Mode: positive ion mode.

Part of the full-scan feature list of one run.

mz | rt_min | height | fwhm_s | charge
560.523 | 16.10 | 3.0e1 | 5 | -
223.995 | 16.10 | 2.4e1 | 5 | -
601.554 | 16.10 | 2.3e1 | 4 | -
500.529 | 16.10 | 1.7e1 | 3 | -
671.628 | 16.10 | 1.6e1 | 5 | -
100.018 | 16.10 | 1.6e1 | 7 | -
650.666 | 16.11 | 4.2e1 | 13 | -
581.590 | 16.11 | 3.9e1 | 5 | -
658.640 | 16.11 | 3.3e1 | 7 | -
623.654 | 16.11 | 2.9e1 | 4 | -
546.516 | 16.11 | 2.2e1 | 6 | -
556.487 | 16.11 | 1.7e1 | 4 | 1
734.747 | 16.11 | 1.7e1 | 3 | -
113.971 | 16.11 | 1.4e1 | 6 | -
751.542 | 16.11 | 7.1e0 | 6 | -
568.585 | 16.12 | 4.5e1 | 4 | -
565.547 | 16.12 | 3.3e1 | 7 | -
103.957 | 16.12 | 2.3e1 | 3 | -
628.588 | 16.12 | 2.2e1 | 4 | -
506.480 | 16.12 | 1.9e1 | 21 | -
686.681 | 16.12 | 1.8e1 | 5 | -
464.428 | 16.12 | 7.1e0 | 6 | -
621.626 | 16.13 | 3.7e1 | 4 | -
141.003 | 16.13 | 3.2e1 | 14 | -
730.693 | 16.13 | 1.6e1 | 3 | -
105.957 | 16.13 | 1.0e1 | 5 | -
616.596 | 16.13 | 3.5e1 | 7 | -
631.599 | 16.13 | 2.5e1 | 5 | -
561.529 | 16.13 | 1.9e1 | 8 | -
547.503 | 16.13 | 1.7e1 | 7 | -
739.665 | 16.13 | 5.5e0 | 4 | -
102.131 | 16.14 | 3.6e1 | 11 | -
548.539 | 16.14 | 3.0e1 | 5 | -
141.961 | 16.14 | 2.8e1 | 6 | -
599.529 | 16.14 | 2.0e1 | 5 | -
612.668 | 16.14 | 1.5e1 | 3 | -
472.494 | 16.14 | 1.2e1 | 9 | -
530.478 | 16.14 | 1.2e1 | 4 | -
719.719 | 16.14 | 8.1e0 | 5 | -
660.647 | 16.15 | 4.3e1 | 9 | -
562.541 | 16.15 | 3.0e1 | 4 | -
628.602 | 16.15 | 2.9e1 | 7 | -
586.550 | 16.15 | 2.5e1 | 10 | -
699.646 | 16.15 | 1.8e1 | 3 | -
673.661 | 16.15 | 1.8e1 | 6 | -
715.706 | 16.15 | 1.4e1 | 4 | -
650.672 | 16.16 | 4.4e1 | 5 | -
610.635 | 16.16 | 3.8e1 | 5 | -
676.679 | 16.16 | 3.3e1 | 8 | -
512.533 | 16.16 | 2.6e1 | 8 | -
679.676 | 16.16 | 1.7e1 | 2 | -
611.555 | 16.16 | 1.7e1 | 4 | -
514.516 | 16.16 | 1.5e1 | 4 | -
229.150 | 16.16 | 1.2e1 | 3 | -
184.989 | 16.17 | 4.2e1 | 5 | -
143.967 | 16.17 | 3.7e1 | 5 | -
563.535 | 16.17 | 2.3e1 | 4 | -
572.530 | 16.17 | 2.2e1 | 3 | -
542.583 | 16.18 | 2.1e1 | 5 | -
535.508 | 16.18 | 1.9e1 | 4 | -
284.919 | 16.18 | 1.7e1 | 5 | -
217.110 | 16.18 | 1.6e1 | 4 | -
477.417 | 16.18 | 8.1e0 | 4 | -
534.505 | 16.19 | 2.8e1 | 4 | -
525.536 | 16.19 | 1.7e1 | 3 | -
576.560 | 16.19 | 4.4e1 | 13 | -
662.659 | 16.19 | 4.3e1 | 28 | -
554.571 | 16.19 | 3.9e1 | 4 | -
141.985 | 16.19 | 2.7e1 | 4 | -
406.346 | 16.19 | 2.6e1 | 3 | -
661.644 | 16.19 | 2.4e1 | 6 | -
494.481 | 16.19 | 2.2e1 | 4 | -
626.549 | 16.19 | 1.5e1 | 8 | -
617.582 | 16.20 | 2.7e1 | 6 | -
558.518 | 16.20 | 1.5e1 | 4 | -
505.467 | 16.20 | 1.4e1 | 3 | -
533.498 | 16.20 | 1.2e1 | 5 | -
124.094 | 16.20 | 1.2e1 | 5 | -
618.613 | 16.21 | 4.6e1 | 3 | -
182.199 | 16.21 | 3.0e1 | 8 | -
539.540 | 16.22 | 3.0e1 | 14 | -
565.566 | 16.22 | 3.0e1 | 5 | -
674.669 | 16.22 | 2.8e1 | 4 | -
523.495 | 16.22 | 2.3e1 | 5 | -
663.656 | 16.22 | 2.3e1 | 5 | -
217.115 | 16.22 | 2.0e1 | 6 | -
556.591 | 16.22 | 1.9e1 | 5 | -
186.989 | 16.22 | 1.6e1 | 3 | -
726.726 | 16.22 | 1.5e1 | 5 | -
517.463 | 16.22 | 7.1e0 | 5 | -
664.685 | 16.23 | 3.0e1 | 6 | -
589.547 | 16.23 | 2.8e1 | 4 | -
666.703 | 16.23 | 2.6e1 | 6 | -
413.280 | 16.23 | 1.4e1 | 5 | -
621.618 | 16.24 | 3.3e1 | 4 | -
629.590 | 16.24 | 3.1e1 | 5 | -
513.525 | 16.24 | 8.1e0 | 5 | -
593.579 | 16.24 | 3.6e1 | 5 | -
660.652 | 16.24 | 3.2e1 | 16 | -
672.642 | 16.24 | 2.1e1 | 4 | -
